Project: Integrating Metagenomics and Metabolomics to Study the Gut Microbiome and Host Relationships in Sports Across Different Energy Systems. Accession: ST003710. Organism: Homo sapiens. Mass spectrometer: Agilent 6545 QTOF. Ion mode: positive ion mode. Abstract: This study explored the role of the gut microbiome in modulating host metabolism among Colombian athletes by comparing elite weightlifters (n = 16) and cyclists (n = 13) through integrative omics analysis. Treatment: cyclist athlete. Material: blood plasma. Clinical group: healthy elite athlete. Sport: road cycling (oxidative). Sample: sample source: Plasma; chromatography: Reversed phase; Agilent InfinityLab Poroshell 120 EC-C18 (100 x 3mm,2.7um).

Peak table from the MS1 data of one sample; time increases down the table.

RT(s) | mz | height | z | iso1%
753 | 355.070 | 7.9e3 | 1 | 33
753 | 149.045 | 6.3e3 | - | -
753 | 371.102 | 5.8e3 | - | -
753 | 297.083 | 5.2e3 | - | -
753 | 411.094 | 3.8e3 | - | -
753 | 207.032 | 3.0e3 | - | -
753 | 225.060 | 2.8e3 | - | -
753 | 302.020 | 2.7e3 | - | -
753 | 279.232 | 2.5e3 | - | -
753 | 282.052 | 2.5e3 | - | -
753 | 372.103 | 2.4e3 | - | -
753 | 327.196 | 2.3e3 | - | -
753 | 239.201 | 1.3e3 | - | -
754 | 421.224 | 3.4e3 | - | -
754 | 459.179 | 2.8e3 | - | -
754 | 443.205 | 2.7e3 | - | -
754 | 341.267 | 2.5e3 | - | -
754 | 403.795 | 1.9e3 | - | -
754 | 437.194 | 1.5e3 | - | -
755 | 177.112 | 1.6e3 | - | -
755 | 151.097 | 1.3e3 | - | -
756 | 360.363 | 7.8e3 | 1 | 36
756 | 346.009 | 2.1e3 | - | -
757 | 121.040 | 8.3e3 | - | -
757 | 590.383 | 6.4e3 | 1 | 38
757 | 319.285 | 5.2e3 | - | -
757 | 68.997 | 5.1e3 | - | -
757 | 157.013 | 4.2e3 | - | -
757 | 399.179 | 3.7e3 | - | -
757 | 287.150 | 2.4e3 | - | -
757 | 150.050 | 1.8e3 | - | -
757 | 480.340 | 1.4e3 | - | -
757 | 301.161 | 1.4e3 | - | -
758 | 772.588 | 9.0e3 | 1 | 41
758 | 93.034 | 9.0e3 | - | -
758 | 785.646 | 8.7e3 | - | -
758 | 792.591 | 8.5e3 | - | -
758 | 811.668 | 7.9e3 | 1 | 51
758 | 770.604 | 7.8e3 | 1 | 37
758 | 598.387 | 7.6e3 | - | -
758 | 496.375 | 7.0e3 | 1 | 28
758 | 705.592 | 6.8e3 | 1 | 36
758 | 809.649 | 6.6e3 | 1 | 64
758 | 757.622 | 6.5e3 | - | -
758 | 306.092 | 6.1e3 | - | -
758 | 191.144 | 5.5e3 | - | -
758 | 813.684 | 4.9e3 | 1 | 47
758 | 731.607 | 4.6e3 | - | -
758 | 536.373 | 4.6e3 | - | -
758 | 689.559 | 4.2e3 | 1 | 50
758 | 701.560 | 4.0e3 | 1 | 36
758 | 719.571 | 3.9e3 | - | -
758 | 732.607 | 3.5e3 | - | -
758 | 790.574 | 3.3e3 | 1 | 78
758 | 832.585 | 3.2e3 | 1 | 66
758 | 687.544 | 3.0e3 | - | -
758 | 506.362 | 2.6e3 | - | -
758 | 291.069 | 2.5e3 | - | -
758 | 797.592 | 2.5e3 | - | -
758 | 799.669 | 2.5e3 | - | -
758 | 754.539 | 2.4e3 | - | -
758 | 717.591 | 2.4e3 | - | -
758 | 818.605 | 2.3e3 | 1 | 45
758 | 706.539 | 2.2e3 | - | -
758 | 715.578 | 2.1e3 | - | -
758 | 730.540 | 2.0e3 | - | -
758 | 820.620 | 1.6e3 | - | -
758 | 822.634 | 1.6e3 | - | -
758 | 440.374 | 1.5e3 | - | -
758 | 820.586 | 1.3e3 | - | -
759 | 780.588 | 4.0e3 | - | -
759 | 165.091 | 2.2e3 | - | -
759 | 773.620 | 1.6e3 | - | -
759 | 315.197 | 1.5e3 | - | -
759 | 243.006 | 1.4e3 | - | -
759 | 341.288 | 1.3e3 | - | -
759 | 781.618 | 1.3e3 | - | -
760 | 395.278 | 4.0e3 | - | -
760 | 71.940 | 2.9e3 | - | -
760 | 209.154 | 1.8e3 | - | -
760 | 702.501 | 1.7e3 | - | -
760 | 590.902 | 1.3e3 | - | -
761 | 540.426 | 7.2e3 | - | -
761 | 301.217 | 5.3e3 | - | -
761 | 613.453 | 1.7e3 | - | -
761 | 416.368 | 1.7e3 | - | -
761 | 132.102 | 1.3e3 | - | -
762 | 546.879 | 1.6e3 | - | -
762 | 658.476 | 1.5e3 | - | -
763 | 569.427 | 3.4e3 | - | -
763 | 149.046 | 3.2e3 | - | -
763 | 149.058 | 2.5e3 | - | -
764 | 536.372 | 8.2e3 | - | -
764 | 515.849 | 1.5e3 | - | -
765 | 524.368 | 6.3e3 | 2 | 40
765 | 525.400 | 3.3e3 | - | -
766 | 502.349 | 5.0e3 | 2 | 52
766 | 493.835 | 1.7e3 | 2 | 89
766 | 228.269 | 1.6e3 | - | -
767 | 481.374 | 4.8e3 | - | -
767 | 570.426 | 1.6e3 | - | -
767 | 57.070 | 1.6e3 | - | -
767 | 165.054 | 1.4e3 | - | -
768 | 385.293 | 5.9e3 | 1 | 27
768 | 191.143 | 4.3e3 | - | -
768 | 487.231 | 4.1e3 | - | -
768 | 465.250 | 3.2e3 | 1 | 31
768 | 480.335 | 3.1e3 | 2 | 78
768 | 380.338 | 2.8e3 | - | -
768 | 537.375 | 2.3e3 | 1 | 43
768 | 471.823 | 2.2e3 | - | -
768 | 459.330 | 1.7e3 | - | -
768 | 942.638 | 1.6e3 | 1 | 68
768 | 283.223 | 1.6e3 | - | -
769 | 437.348 | 6.7e3 | 1 | 46
769 | 311.295 | 5.4e3 | - | -
769 | 363.310 | 5.2e3 | 1 | 34
769 | 161.096 | 3.6e3 | - | -
769 | 503.206 | 3.5e3 | - | -
769 | 395.277 | 3.4e3 | - | -
769 | 449.809 | 2.9e3 | 2 | 71
769 | 460.294 | 1.8e3 | - | -
769 | 121.073 | 1.5e3 | - | -
769 | 485.289 | 1.3e3 | - | -
770 | 305.269 | 4.2e3 | - | -
770 | 496.376 | 4.2e3 | 1 | 35
770 | 898.610 | 3.4e3 | 1 | 59
770 | 355.285 | 3.4e3 | - | -
770 | 458.322 | 3.2e3 | 2 | 52
770 | 534.392 | 2.7e3 | - | -
770 | 119.087 | 2.6e3 | - | -
770 | 366.322 | 2.0e3 | - | -
770 | 122.054 | 1.8e3 | - | -
770 | 772.469 | 1.6e3 | - | -
770 | 401.265 | 1.2e3 | - | -
771 | 195.122 | 2.5e3 | - | -
771 | 239.149 | 1.8e3 | - | -
771 | 227.201 | 1.7e3 | - | -
771 | 502.330 | 1.3e3 | - | -
771 | 133.065 | 1.2e3 | - | -
772 | 427.391 | 5.6e3 | - | -
772 | 728.443 | 1.4e3 | - | -
772 | 99.969 | 1.3e3 | - | -
773 | 494.361 | 2.9e3 | - | -
773 | 324.327 | 2.3e3 | - | -
773 | 228.233 | 2.1e3 | - | -
773 | 271.319 | 1.4e3 | - | -
773 | 279.094 | 1.4e3 | - | -
773 | 427.795 | 1.3e3 | - | -
774 | 268.300 | 1.7e3 | - | -
775 | 104.107 | 8.2e3 | - | -
775 | 623.291 | 5.7e3 | 1 | 48
775 | 810.654 | 2.8e3 | - | -
775 | 592.349 | 2.0e3 | - | -
775 | 608.323 | 1.9e3 | - | -
775 | 580.291 | 1.8e3 | - | -
775 | 691.277 | 1.5e3 | - | -
775 | 258.110 | 1.5e3 | - | -
775 | 833.350 | 1.3e3 | - | -
775 | 872.547 | 1.3e3 | - | -
776 | 646.279 | 8.7e3 | 1 | 47
776 | 506.361 | 6.6e3 | 1 | 37
776 | 626.297 | 4.9e3 | 1 | 49
776 | 487.281 | 4.2e3 | - | -
776 | 606.288 | 3.5e3 | 1 | 60
776 | 768.549 | 3.5e3 | - | -
776 | 240.099 | 3.2e3 | - | -
776 | 869.373 | 2.9e3 | - | -
776 | 662.253 | 2.7e3 | - | -
776 | 566.341 | 2.5e3 | - | -
776 | 613.261 | 2.2e3 | - | -
776 | 619.295 | 2.1e3 | - | -
776 | 822.537 | 1.8e3 | 1 | 45
776 | 616.268 | 1.7e3 | - | -
776 | 891.354 | 1.3e3 | - | -
777 | 259.170 | 2.0e3 | - | -
777 | 781.599 | 1.5e3 | - | -
777 | 285.334 | 1.4e3 | - | -
777 | 600.431 | 1.4e3 | - | -
778 | 429.319 | 6.3e3 | 1 | 29
778 | 395.240 | 3.1e3 | - | -
778 | 167.994 | 2.6e3 | - | -
778 | 504.320 | 1.6e3 | - | -
778 | 90.948 | 1.5e3 | - | -
779 | 424.364 | 5.5e3 | 1 | 32
779 | 531.258 | 4.4e3 | - | -
779 | 407.337 | 3.9e3 | - | -
779 | 547.231 | 2.4e3 | - | -
779 | 445.293 | 1.4e3 | - | -
780 | 121.040 | 1.7e3 | - | -
780 | 705.481 | 1.5e3 | - | -
780 | 298.368 | 1.3e3 | - | -
781 | 661.454 | 2.1e3 | - | -
781 | 263.238 | 1.6e3 | - | -
781 | 115.964 | 1.5e3 | - | -
782 | 454.389 | 6.2e3 | 1 | 28
782 | 163.112 | 4.2e3 | - | -
782 | 339.346 | 3.7e3 | - | -
782 | 105.070 | 1.8e3 | - | -
782 | 881.484 | 1.8e3 | - | -
